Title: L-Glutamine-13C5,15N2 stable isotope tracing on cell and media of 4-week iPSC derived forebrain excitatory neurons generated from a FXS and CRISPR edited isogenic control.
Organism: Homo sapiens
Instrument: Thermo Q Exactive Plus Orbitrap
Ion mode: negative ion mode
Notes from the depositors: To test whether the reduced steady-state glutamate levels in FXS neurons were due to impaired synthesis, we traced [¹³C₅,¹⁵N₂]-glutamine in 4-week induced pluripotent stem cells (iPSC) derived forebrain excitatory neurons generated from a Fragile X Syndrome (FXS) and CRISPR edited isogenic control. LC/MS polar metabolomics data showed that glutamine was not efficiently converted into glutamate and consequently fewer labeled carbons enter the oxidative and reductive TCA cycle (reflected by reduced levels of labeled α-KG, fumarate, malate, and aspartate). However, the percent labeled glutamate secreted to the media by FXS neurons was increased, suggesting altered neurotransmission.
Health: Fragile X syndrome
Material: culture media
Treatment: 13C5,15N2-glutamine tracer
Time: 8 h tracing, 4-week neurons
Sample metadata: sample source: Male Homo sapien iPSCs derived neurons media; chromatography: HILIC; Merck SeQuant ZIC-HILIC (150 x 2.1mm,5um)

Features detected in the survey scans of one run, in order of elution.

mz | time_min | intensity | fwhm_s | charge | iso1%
174.023 | 8.27 | 1.6e5 | 10 | - | -
71.012 | 8.30 | 1.8e5 | 9 | - | -
177.044 | 8.32 | 9.2e5 | 9 | - | -
150.058 | 8.32 | 1.7e5 | 10 | - | -
96.968 | 8.34 | 1.3e6 | 13 | - | -
104.034 | 8.34 | 1.1e6 | 7 | - | -
102.055 | 8.34 | 1.0e6 | 17 | - | -
78.958 | 8.34 | 5.0e5 | 10 | - | -
95.979 | 8.34 | 3.7e5 | 104 | - | -
130.040 | 8.37 | 1.3e6 | 6 | - | -
105.045 | 8.37 | 1.3e6 | 6 | - | -
121.051 | 8.37 | 1.3e6 | 6 | - | -
163.061 | 8.37 | 1.3e6 | 6 | - | -
171.067 | 8.37 | 1.2e6 | 6 | - | -
90.008 | 8.37 | 1.1e6 | 6 | - | -
159.067 | 8.37 | 1.0e6 | 6 | - | -
123.055 | 8.37 | 1.0e6 | 6 | - | -
150.066 | 8.37 | 1.0e6 | 6 | - | -
124.051 | 8.37 | 9.7e5 | 6 | - | -
107.024 | 8.37 | 9.5e5 | 6 | - | -
82.040 | 8.37 | 9.3e5 | 6 | - | -
95.024 | 8.37 | 8.5e5 | 6 | - | -
110.035 | 8.37 | 8.5e5 | 6 | - | -
108.019 | 8.37 | 8.4e5 | 6 | - | -
147.067 | 8.37 | 8.3e5 | 6 | - | -
149.046 | 8.37 | 6.9e5 | 6 | - | -
162.066 | 8.37 | 6.6e5 | 6 | - | -
111.055 | 8.37 | 6.2e5 | 6 | - | -
177.077 | 8.37 | 6.0e5 | 6 | - | -
144.056 | 8.37 | 5.9e5 | 6 | - | -
97.039 | 8.37 | 5.8e5 | 6 | - | -
187.062 | 8.37 | 5.7e5 | 6 | - | -
137.035 | 8.37 | 5.6e5 | 6 | - | -
125.035 | 8.37 | 5.4e5 | 6 | - | -
160.051 | 8.37 | 5.4e5 | 6 | - | -
146.035 | 8.37 | 5.4e5 | 6 | - | -
119.024 | 8.37 | 5.4e5 | 6 | - | -
146.071 | 8.37 | 5.1e5 | 6 | - | -
173.046 | 8.37 | 4.8e5 | 6 | - | -
138.066 | 8.37 | 4.5e5 | 6 | - | -
111.019 | 8.37 | 4.4e5 | 6 | - | -
173.082 | 8.37 | 4.3e5 | 6 | - | -
108.056 | 8.37 | 4.0e5 | 6 | - | -
139.050 | 8.37 | 3.5e5 | 6 | - | -
174.065 | 8.37 | 3.4e5 | 4 | - | -
228.089 | 8.37 | 3.2e5 | 4 | - | -
96.055 | 8.37 | 3.2e5 | 6 | - | -
135.055 | 8.37 | 3.2e5 | 6 | - | -
225.089 | 8.37 | 2.7e5 | 4 | - | -
151.050 | 8.37 | 2.5e5 | 4 | - | -
243.100 | 8.37 | 2.4e5 | 4 | - | -
98.035 | 8.37 | 2.2e5 | 6 | - | -
173.966 | 8.37 | 2.0e5 | 11 | - | -
241.084 | 8.37 | 2.0e5 | 4 | - | -
237.089 | 8.37 | 2.0e5 | 4 | - | -
239.105 | 8.37 | 2.0e5 | 4 | - | -
115.015 | 8.37 | 2.0e5 | 10 | - | -
226.073 | 8.37 | 2.0e5 | 4 | - | -
224.094 | 8.37 | 1.8e5 | 4 | - | -
76.969 | 8.39 | 8.2e5 | 23 | - | -
307.074 | 8.39 | 5.4e5 | 25 | - | -
311.094 | 8.40 | 9.8e5 | 22 | - | -
102.055 | 8.41 | 1.2e6 | 6 | - | -
131.053 | 8.41 | 5.9e5 | 13 | - | -
309.087 | 8.41 | 5.7e5 | 17 | 1 | 9
312.091 | 8.41 | 4.1e5 | 22 | 1 | 5
136.043 | 8.41 | 2.7e5 | 9 | - | -
328.059 | 8.41 | 2.1e5 | 27 | - | -
106.068 | 8.44 | 5.9e5 | 21 | - | -
143.107 | 8.44 | 4.5e5 | 211 | - | -
168.027 | 8.44 | 1.8e5 | 23 | - | -
78.958 | 8.46 | 9.3e5 | 7 | - | -
112.039 | 8.49 | 1.0e6 | 19 | - | -
150.058 | 8.49 | 2.4e5 | 10 | - | -
104.062 | 8.49 | 2.0e5 | 20 | - | -
114.055 | 8.51 | 1.2e6 | 10 | - | -
132.041 | 8.51 | 2.8e5 | 11 | - | -
107.065 | 8.51 | 2.6e5 | 23 | - | -
105.065 | 8.51 | 2.3e5 | 23 | - | -
134.057 | 8.51 | 2.0e5 | 11 | - | -
115.003 | 8.53 | 1.3e6 | 14 | - | -
150.052 | 8.53 | 1.0e6 | 23 | - | -
148.045 | 8.53 | 9.2e5 | 23 | - | -
76.969 | 8.53 | 9.1e5 | 50 | - | -
136.043 | 8.53 | 7.0e5 | 7 | - | -
149.049 | 8.53 | 4.7e5 | 24 | - | -
174.029 | 8.53 | 4.7e5 | 18 | - | -
179.056 | 8.53 | 4.2e5 | 4 | - | -
103.058 | 8.53 | 2.8e5 | 27 | - | -
130.035 | 8.53 | 2.4e5 | 20 | - | -
174.060 | 8.53 | 1.7e5 | 16 | - | -
159.067 | 8.56 | 1.4e6 | 6 | - | -
174.032 | 8.56 | 1.3e6 | 18 | - | -
110.035 | 8.56 | 1.3e6 | 6 | - | -
99.019 | 8.56 | 1.2e6 | 6 | - | -
90.008 | 8.56 | 1.2e6 | 4 | - | -
121.040 | 8.56 | 1.2e6 | 6 | - | -
125.035 | 8.56 | 1.1e6 | 6 | - | -
171.067 | 8.56 | 1.1e6 | 6 | - | -
86.023 | 8.56 | 1.0e6 | 6 | - | -
162.066 | 8.56 | 9.2e5 | 6 | - | -
111.055 | 8.56 | 8.6e5 | 6 | - | -
149.046 | 8.56 | 8.5e5 | 6 | - | -
111.019 | 8.56 | 8.2e5 | 6 | - | -
138.066 | 8.56 | 7.6e5 | 6 | - | -
97.039 | 8.56 | 7.5e5 | 6 | - | -
137.035 | 8.56 | 7.2e5 | 6 | - | -
116.024 | 8.56 | 5.5e5 | 6 | - | -
119.024 | 8.56 | 5.4e5 | 6 | - | -
108.056 | 8.56 | 5.3e5 | 6 | - | -
115.014 | 8.56 | 5.2e5 | 4 | - | -
96.055 | 8.56 | 5.1e5 | 6 | - | -
96.008 | 8.56 | 4.8e5 | 6 | - | -
108.039 | 8.56 | 4.7e5 | 4 | - | -
174.024 | 8.56 | 4.6e5 | 13 | - | -
135.055 | 8.56 | 4.5e5 | 6 | - | -
113.034 | 8.56 | 4.5e5 | 6 | - | -
94.029 | 8.56 | 4.4e5 | 6 | - | -
174.056 | 8.56 | 4.3e5 | 18 | - | -
139.050 | 8.56 | 4.2e5 | 6 | - | -
103.052 | 8.56 | 3.8e5 | 24 | - | -
185.082 | 8.56 | 3.8e5 | 6 | - | -
135.031 | 8.56 | 3.7e5 | 6 | - | -
193.072 | 8.56 | 3.4e5 | 6 | - | -
127.050 | 8.56 | 3.3e5 | 6 | - | -
100.003 | 8.56 | 2.8e5 | 4 | - | -
225.089 | 8.56 | 2.5e5 | 4 | - | -
228.089 | 8.56 | 2.5e5 | 4 | - | -
119.060 | 8.56 | 2.5e5 | 6 | - | -
72.008 | 8.56 | 2.3e5 | 9 | - | -
115.050 | 8.56 | 2.1e5 | 13 | - | -
230.104 | 8.56 | 1.6e5 | 4 | - | -
255.100 | 8.56 | 1.6e5 | 4 | - | -
181.057 | 8.58 | 2.6e5 | 21 | - | -
115.003 | 8.60 | 1.3e6 | 10 | 1 | 9
178.048 | 8.60 | 8.6e5 | 24 | - | -
129.038 | 8.60 | 7.0e5 | 20 | - | -
116.071 | 8.60 | 6.3e5 | 34 | - | -
131.047 | 8.60 | 5.8e5 | 10 | - | -
121.028 | 8.60 | 4.7e5 | 6 | - | -
180.060 | 8.60 | 4.7e5 | 21 | - | -
134.057 | 8.60 | 2.3e5 | 7 | - | -
115.015 | 8.60 | 2.3e5 | 7 | - | -
71.012 | 8.60 | 2.1e5 | 8 | - | -
135.032 | 8.60 | 2.1e5 | 9 | - | -
131.044 | 8.63 | 5.9e5 | 24 | - | -
122.984 | 8.63 | 3.8e5 | 18 | - | -
371.071 | 8.63 | 3.3e5 | 20 | - | -
152.011 | 8.63 | 2.8e5 | 16 | - | -
196.022 | 8.63 | 2.6e5 | 23 | - | -
115.022 | 8.63 | 1.8e5 | 24 | - | -
174.033 | 8.65 | 1.3e6 | 23 | - | -
174.034 | 8.65 | 9.5e5 | 7 | - | -
133.026 | 8.65 | 9.1e5 | 13 | - | -
115.075 | 8.65 | 5.9e5 | 38 | 1 | 9
168.042 | 8.65 | 4.4e5 | 16 | - | -
174.026 | 8.65 | 3.1e5 | 23 | - | -
95.961 | 8.65 | 3.1e5 | 18 | - | -
228.064 | 8.65 | 2.9e5 | 10 | - | -
174.020 | 8.65 | 2.2e5 | 9 | - | -
131.035 | 8.67 | 9.8e5 | 6 | - | -
136.051 | 8.67 | 8.2e5 | 4 | - | -
122.035 | 8.67 | 7.8e5 | 6 | - | -
157.051 | 8.67 | 6.2e5 | 4 | - | -
163.061 | 8.67 | 6.1e5 | 6 | - | -
130.040 | 8.67 | 6.1e5 | 6 | - | -
93.033 | 8.67 | 5.3e5 | 11 | - | -
107.024 | 8.67 | 5.2e5 | 6 | - | -
159.067 | 8.67 | 5.2e5 | 6 | - | -
90.008 | 8.67 | 4.6e5 | 6 | - | -
147.067 | 8.67 | 4.3e5 | 6 | - | -
175.062 | 8.67 | 4.2e5 | 4 | - | -
189.078 | 8.67 | 3.6e5 | 6 | - | -
93.008 | 8.67 | 3.2e5 | 4 | - | -
187.062 | 8.67 | 3.1e5 | 4 | - | -
186.078 | 8.67 | 3.0e5 | 6 | - | -
149.046 | 8.67 | 2.7e5 | 6 | - | -
172.062 | 8.67 | 2.5e5 | 4 | - | -
144.056 | 8.67 | 2.5e5 | 6 | - | -
166.061 | 8.67 | 2.3e5 | 6 | - | -
146.035 | 8.67 | 2.0e5 | 4 | - | -
138.030 | 8.67 | 1.9e5 | 4 | - | -
116.025 | 8.67 | 1.9e5 | 6 | - | -
135.067 | 8.67 | 1.8e5 | 4 | - | -
214.073 | 8.67 | 1.7e5 | 4 | - | -
151.050 | 8.67 | 1.6e5 | 6 | - | -
280.036 | 8.67 | 1.6e5 | 10 | - | -
174.053 | 8.70 | 1.8e5 | 6 | - | -
160.061 | 8.72 | 5.6e5 | 18 | - | -
91.049 | 8.72 | 3.6e5 | 24 | - | -
89.042 | 8.72 | 2.6e5 | 26 | - | -
89.036 | 8.75 | 2.6e5 | 30 | - | -
137.040 | 8.77 | 7.9e5 | 14 | - | -
135.033 | 8.77 | 5.7e5 | 7 | - | -
134.030 | 8.77 | 5.6e5 | 14 | - | -
80.964 | 8.77 | 3.6e5 | 7 | - | -
150.066 | 8.79 | 1.3e6 | 6 | - | -
121.040 | 8.79 | 1.3e6 | 6 | - | -
175.062 | 8.79 | 1.3e6 | 6 | - | -
123.055 | 8.79 | 1.2e6 | 6 | - | -
147.067 | 8.79 | 1.1e6 | 6 | - | -
189.078 | 8.79 | 1.1e6 | 6 | - | -
186.078 | 8.79 | 1.0e6 | 6 | - | -
162.066 | 8.79 | 1.0e6 | 6 | - | -
108.019 | 8.79 | 1.0e6 | 6 | - | -
124.051 | 8.79 | 1.0e6 | 6 | - | -
95.024 | 8.79 | 9.6e5 | 6 | - | -
110.035 | 8.79 | 9.4e5 | 6 | - | -
187.062 | 8.79 | 9.1e5 | 6 | - | -
202.073 | 8.79 | 8.9e5 | 6 | - | -
172.062 | 8.79 | 8.9e5 | 6 | - | -
149.046 | 8.79 | 8.9e5 | 6 | - | -
173.046 | 8.79 | 8.9e5 | 6 | - | -
144.056 | 8.79 | 8.8e5 | 6 | - | -
146.035 | 8.79 | 8.8e5 | 6 | - | -
177.077 | 8.79 | 8.7e5 | 6 | - | -
119.024 | 8.79 | 8.4e5 | 6 | - | -
82.040 | 8.79 | 8.3e5 | 6 | - | -
160.051 | 8.79 | 8.2e5 | 6 | - | -
146.071 | 8.79 | 7.5e5 | 6 | - | -
198.078 | 8.79 | 7.5e5 | 6 | - | -
137.035 | 8.79 | 7.5e5 | 6 | - | -
116.024 | 8.79 | 7.2e5 | 6 | - | -
125.035 | 8.79 | 7.1e5 | 6 | - | -
111.019 | 8.79 | 6.1e5 | 6 | - | -
123.019 | 8.79 | 6.0e5 | 6 | - | -
173.082 | 8.79 | 5.9e5 | 6 | - | -
201.078 | 8.79 | 5.9e5 | 6 | - | -
135.055 | 8.79 | 5.6e5 | 6 | - | -
184.062 | 8.79 | 5.4e5 | 6 | - | -
190.073 | 8.79 | 5.4e5 | 6 | - | -
97.039 | 8.79 | 5.3e5 | 6 | - | -
166.061 | 8.79 | 5.2e5 | 6 | - | -
138.066 | 8.79 | 5.1e5 | 6 | - | -
210.078 | 8.79 | 4.8e5 | 6 | - | -
138.030 | 8.79 | 4.7e5 | 6 | - | -
174.066 | 8.79 | 4.7e5 | 6 | - | -
228.089 | 8.79 | 4.6e5 | 3 | - | -
139.050 | 8.79 | 4.5e5 | 6 | - | -
96.055 | 8.79 | 4.4e5 | 6 | - | -
191.057 | 8.79 | 4.2e5 | 6 | - | -
108.056 | 8.79 | 4.1e5 | 6 | - | -
140.046 | 8.79 | 4.1e5 | 6 | - | -
185.082 | 8.79 | 4.0e5 | 6 | - | -
113.035 | 8.79 | 4.0e5 | 6 | - | -
159.030 | 8.79 | 3.9e5 | 6 | - | -
193.072 | 8.79 | 3.9e5 | 6 | - | -
225.089 | 8.79 | 3.9e5 | 3 | - | -
200.094 | 8.79 | 3.8e5 | 6 | - | -
134.071 | 8.79 | 3.6e5 | 6 | - | -
212.094 | 8.79 | 3.5e5 | 6 | - | -
151.050 | 8.79 | 3.5e5 | 6 | - | -
121.031 | 8.79 | 3.4e5 | 20 | - | -
243.100 | 8.79 | 3.3e5 | 4 | - | -
96.008 | 8.79 | 3.3e5 | 6 | - | -
164.082 | 8.79 | 3.2e5 | 6 | - | -
119.060 | 8.79 | 3.1e5 | 6 | - | -
226.073 | 8.79 | 3.0e5 | 4 | - | -
127.050 | 8.79 | 2.8e5 | 6 | - | -
255.100 | 8.79 | 2.7e5 | 3 | - | -
149.035 | 8.79 | 2.6e5 | 6 | - | -
237.090 | 8.79 | 2.6e5 | 4 | - | -
176.082 | 8.79 | 2.6e5 | 6 | - | -
135.067 | 8.79 | 2.5e5 | 6 | - | -
241.084 | 8.79 | 2.5e5 | 4 | - | -
115.015 | 8.79 | 2.4e5 | 4 | - | -
177.040 | 8.79 | 2.4e5 | 20 | - | -
230.105 | 8.79 | 2.3e5 | 4 | - | -
147.055 | 8.79 | 2.2e5 | 4 | - | -
242.105 | 8.79 | 2.2e5 | 4 | - | -
239.105 | 8.79 | 2.1e5 | 4 | - | -
126.030 | 8.79 | 2.0e5 | 6 | - | -
229.084 | 8.79 | 2.0e5 | 4 | - | -
98.035 | 8.79 | 2.0e5 | 6 | - | -
165.040 | 8.79 | 2.0e5 | 30 | - | -
224.094 | 8.79 | 2.0e5 | 3 | - | -
244.084 | 8.79 | 2.0e5 | 4 | - | -
232.084 | 8.79 | 1.9e5 | 4 | - | -
240.089 | 8.79 | 1.9e5 | 4 | - | -
230.068 | 8.79 | 1.8e5 | 4 | - | -
269.116 | 8.79 | 1.7e5 | 4 | - | -
258.100 | 8.79 | 1.7e5 | 4 | - | -
218.104 | 8.79 | 1.6e5 | 6 | - | -
194.012 | 8.82 | 1.3e6 | 12 | - | -
334.126 | 8.84 | 2.3e5 | 12 | - | -
172.957 | 8.94 | 6.1e5 | 17 | - | -
154.061 | 8.94 | 5.7e5 | 20 | - | -
426.023 | 8.94 | 5.0e5 | 16 | 1 | 9
118.040 | 8.96 | 1.3e6 | 10 | - | -
136.051 | 8.96 | 1.2e6 | 4 | - | -
163.062 | 8.96 | 1.2e6 | 10 | - | -
90.008 | 8.96 | 9.3e5 | 12 | - | -
186.078 | 8.96 | 7.8e5 | 10 | - | -
124.051 | 8.96 | 7.5e5 | 10 | - | -
147.067 | 8.96 | 7.3e5 | 12 | - | -
152.046 | 8.96 | 6.7e5 | 14 | - | -
172.062 | 8.96 | 6.1e5 | 10 | - | -
108.019 | 8.96 | 5.6e5 | 6 | - | -
202.073 | 8.96 | 5.3e5 | 10 | - | -
110.035 | 8.96 | 5.3e5 | 12 | - | -
177.077 | 8.96 | 5.3e5 | 10 | - | -
146.035 | 8.96 | 5.2e5 | 10 | - | -
173.046 | 8.96 | 5.0e5 | 10 | - | -
119.024 | 8.96 | 4.7e5 | 10 | - | -
133.040 | 8.96 | 4.5e5 | 10 | - | -
125.035 | 8.96 | 4.2e5 | 6 | - | -
164.046 | 8.96 | 4.0e5 | 6 | - | -
174.066 | 8.96 | 3.6e5 | 6 | - | -
138.066 | 8.96 | 3.6e5 | 12 | - | -
228.089 | 8.96 | 3.4e5 | 3 | - | -
188.057 | 8.96 | 3.3e5 | 6 | - | -
123.019 | 8.96 | 3.2e5 | 10 | - | -
225.089 | 8.96 | 3.2e5 | 3 | - | -
185.082 | 8.96 | 3.1e5 | 12 | - | -
114.019 | 8.96 | 3.1e5 | 12 | - | -
108.056 | 8.96 | 3.1e5 | 12 | - | -
166.061 | 8.96 | 2.9e5 | 10 | - | -
191.057 | 8.96 | 2.7e5 | 12 | - | -
96.055 | 8.96 | 2.6e5 | 10 | - | -
204.089 | 8.96 | 2.5e5 | 6 | - | -
159.030 | 8.96 | 2.5e5 | 10 | - | -
119.060 | 8.96 | 2.5e5 | 12 | - | -
134.071 | 8.96 | 2.3e5 | 10 | - | -
158.072 | 8.96 | 2.2e5 | 6 | - | -
164.082 | 8.96 | 2.0e5 | 10 | - | -
230.105 | 8.96 | 2.0e5 | 3 | - | -
255.100 | 8.96 | 2.0e5 | 4 | - | -
243.100 | 8.96 | 1.9e5 | 3 | - | -
226.073 | 8.96 | 1.8e5 | 3 | - | -
241.084 | 8.96 | 1.7e5 | 3 | - | -
240.089 | 8.96 | 1.6e5 | 4 | - | -
229.084 | 8.96 | 1.6e5 | 3 | - | -
239.105 | 8.96 | 1.6e5 | 3 | - | -
223.074 | 8.96 | 1.6e5 | 4 | - | -
117.018 | 8.99 | 7.7e5 | 20 | 1 | 15
607.073 | 8.99 | 5.9e5 | 20 | 1 | 43
210.028 | 8.99 | 5.8e5 | 14 | - | -
150.039 | 8.99 | 2.2e5 | 16 | - | -
232.010 | 8.99 | 1.6e5 | 13 | - | -
246.968 | 8.99 | 2.7e5 | 15 | - | -
129.018 | 9.01 | 8.8e5 | 17 | 1 | 10
606.076 | 9.01 | 3.7e5 | 20 | - | -
154.947 | 9.01 | 1.8e5 | 19 | - | -
157.051 | 9.03 | 1.4e6 | 6 | - | -
120.056 | 9.03 | 1.3e6 | 12 | - | -
121.051 | 9.03 | 1.3e6 | 6 | - | -
130.040 | 9.03 | 1.3e6 | 10 | - | -
171.067 | 9.03 | 1.3e6 | 10 | - | -
133.051 | 9.03 | 1.2e6 | 10 | - | -
105.045 | 9.03 | 1.1e6 | 12 | - | -
136.050 | 9.03 | 1.1e6 | 6 | - | -
159.067 | 9.03 | 1.1e6 | 6 | - | -
92.024 | 9.03 | 1.0e6 | 12 | - | -
175.062 | 9.03 | 9.1e5 | 10 | - | -
150.066 | 9.03 | 8.3e5 | 10 | - | -
162.066 | 9.03 | 7.3e5 | 10 | - | -
189.078 | 9.03 | 7.1e5 | 6 | - | -
187.062 | 9.03 | 6.0e5 | 10 | - | -
144.056 | 9.03 | 6.0e5 | 6 | - | -
160.051 | 9.03 | 5.6e5 | 12 | - | -
198.078 | 9.03 | 5.6e5 | 10 | - | -
149.046 | 9.03 | 5.5e5 | 10 | - | -
146.071 | 9.03 | 5.0e5 | 6 | - | -
137.035 | 9.03 | 4.9e5 | 10 | - | -
210.078 | 9.03 | 4.3e5 | 6 | - | -
184.062 | 9.03 | 4.0e5 | 6 | - | -
173.082 | 9.03 | 4.0e5 | 10 | - | -
214.073 | 9.03 | 4.0e5 | 6 | - | -
201.078 | 9.03 | 3.9e5 | 10 | - | -
80.964 | 9.03 | 3.9e5 | 22 | - | -
150.030 | 9.03 | 3.8e5 | 6 | - | -
190.073 | 9.03 | 3.6e5 | 6 | - | -
135.055 | 9.03 | 3.6e5 | 12 | - | -
158.046 | 9.03 | 3.4e5 | 10 | - | -
228.089 | 9.03 | 3.3e5 | 3 | - | -
178.062 | 9.03 | 2.9e5 | 9 | - | -
89.013 | 9.03 | 2.8e5 | 4 | - | -
225.089 | 9.03 | 2.6e5 | 3 | - | -
151.050 | 9.03 | 2.5e5 | 10 | - | -
161.082 | 9.03 | 2.5e5 | 4 | - | -
138.030 | 9.03 | 2.5e5 | 10 | - | -
212.094 | 9.03 | 2.4e5 | 4 | - | -
165.077 | 9.03 | 2.0e5 | 10 | - | -
243.100 | 9.03 | 2.0e5 | 4 | - | -
241.084 | 9.03 | 2.0e5 | 4 | - | -
255.100 | 9.03 | 1.9e5 | 4 | - | -
140.046 | 9.03 | 1.9e5 | 10 | - | -
213.078 | 9.03 | 1.8e5 | 4 | - | -
230.105 | 9.03 | 1.8e5 | 4 | - | -
176.082 | 9.03 | 1.7e5 | 4 | - | -
239.105 | 9.03 | 1.7e5 | 4 | - | -
99.008 | 9.03 | 1.7e5 | 23 | - | -
226.073 | 9.03 | 1.7e5 | 3 | - | -
229.084 | 9.03 | 1.7e5 | 3 | - | -
232.084 | 9.03 | 1.6e5 | 4 | - | -
87.007 | 9.06 | 6.9e5 | 23 | - | -
101.023 | 9.06 | 6.8e5 | 30 | 1 | 8
116.071 | 9.06 | 5.4e5 | 15 | - | -
78.958 | 9.08 | 1.3e6 | 15 | - | -
111.008 | 9.08 | 2.0e5 | 22 | - | -
